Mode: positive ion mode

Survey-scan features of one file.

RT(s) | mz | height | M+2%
1032 | 643.592 | 4.3e1 | -
1032 | 570.492 | 4.1e1 | -
1032 | 419.326 | 3.9e1 | -
1032 | 355.283 | 1.7e1 | -
1032 | 753.688 | 1.7e1 | -
1032 | 804.592 | 1.3e1 | -
1033 | 674.648 | 5.2e1 | -
1033 | 443.337 | 4.6e1 | -
1033 | 563.529 | 4.5e1 | -
1033 | 536.519 | 4.4e1 | -
1033 | 415.299 | 2.9e1 | -
1033 | 484.496 | 2.2e1 | -
1033 | 441.304 | 4.5e1 | -
1033 | 702.672 | 4.0e1 | -
1033 | 496.486 | 3.7e1 | -
1033 | 217.109 | 3.0e1 | -
1033 | 726.679 | 2.2e1 | -
1033 | 527.432 | 1.9e1 | -
1034 | 579.559 | 5.3e1 | -
1034 | 642.587 | 4.7e1 | -
1034 | 574.541 | 4.5e1 | -
1034 | 535.488 | 3.6e1 | -
1034 | 698.222 | 2.4e1 | -
1034 | 438.389 | 1.9e1 | -
1034 | 481.461 | 1.7e1 | -
1035 | 545.486 | 3.1e1 | -
1035 | 542.566 | 3.0e1 | -
1035 | 597.511 | 2.6e1 | -
1035 | 703.688 | 2.5e1 | -
1035 | 543.463 | 2.3e1 | -
1035 | 129.992 | 2.3e1 | -
1035 | 124.093 | 1.4e1 | -
1035 | 502.429 | 1.0e1 | -
1035 | 641.590 | 4.4e1 | -
1035 | 718.717 | 4.3e1 | -
1035 | 553.548 | 4.1e1 | -
1035 | 691.668 | 3.8e1 | -
1035 | 487.367 | 3.3e1 | -
1035 | 681.618 | 2.9e1 | -
1035 | 526.433 | 2.5e1 | -
1035 | 261.134 | 1.7e1 | -
1035 | 542.464 | 1.7e1 | -
1036 | 649.638 | 5.3e1 | -
1036 | 524.511 | 4.3e1 | -
1036 | 615.549 | 4.1e1 | -
1036 | 533.484 | 3.7e1 | -
1036 | 399.324 | 3.4e1 | -
1036 | 583.604 | 3.4e1 | -
1036 | 535.504 | 3.3e1 | -
1036 | 684.215 | 2.9e1 | -
1036 | 273.172 | 2.6e1 | -
1036 | 265.969 | 2.6e1 | -
1036 | 729.659 | 2.4e1 | -
1036 | 516.456 | 1.9e1 | -
1036 | 790.582 | 1.7e1 | -
1036 | 497.484 | 1.6e1 | -
1036 | 629.576 | 5.0e1 | -
1036 | 698.654 | 3.7e1 | -
1036 | 158.971 | 2.2e1 | -
1036 | 513.426 | 2.0e1 | -
1036 | 542.453 | 1.8e1 | -
1037 | 677.677 | 4.0e1 | -
1037 | 560.512 | 3.8e1 | -
1037 | 619.458 | 2.1e1 | -
1037 | 600.535 | 5.3e1 | -
1037 | 510.499 | 5.0e1 | -
1037 | 617.576 | 4.9e1 | -
1037 | 539.538 | 3.7e1 | -
1037 | 555.455 | 2.0e1 | -
1038 | 577.549 | 5.0e1 | -
1038 | 570.593 | 3.5e1 | -
1038 | 146.987 | 3.3e1 | -
1038 | 699.652 | 2.8e1 | -
1038 | 517.456 | 1.9e1 | -
1038 | 684.630 | 4.5e1 | -
1038 | 657.613 | 3.9e1 | -
1038 | 570.472 | 3.8e1 | -
1038 | 682.660 | 3.7e1 | -
1038 | 573.504 | 3.5e1 | -
1038 | 746.731 | 3.1e1 | -
1038 | 680.476 | 1.9e1 | -
1038 | 513.521 | 1.4e1 | -
1039 | 659.610 | 4.9e1 | -
1039 | 637.645 | 4.6e1 | -
1039 | 656.611 | 4.4e1 | -
1039 | 524.520 | 4.3e1 | -
1039 | 443.333 | 4.3e1 | -
1039 | 691.533 | 3.9e1 | -
1039 | 561.514 | 3.7e1 | -
1039 | 691.689 | 3.6e1 | -
1039 | 665.679 | 3.6e1 | -
1039 | 546.507 | 3.3e1 | -
1039 | 421.343 | 2.9e1 | -
1039 | 621.450 | 2.8e1 | -
1039 | 355.277 | 2.2e1 | -
1039 | 492.449 | 1.8e1 | -
1039 | 170.102 | 1.5e1 | -
1039 | 579.569 | 5.0e1 | -
1039 | 549.520 | 4.5e1 | -
1039 | 651.657 | 4.1e1 | -
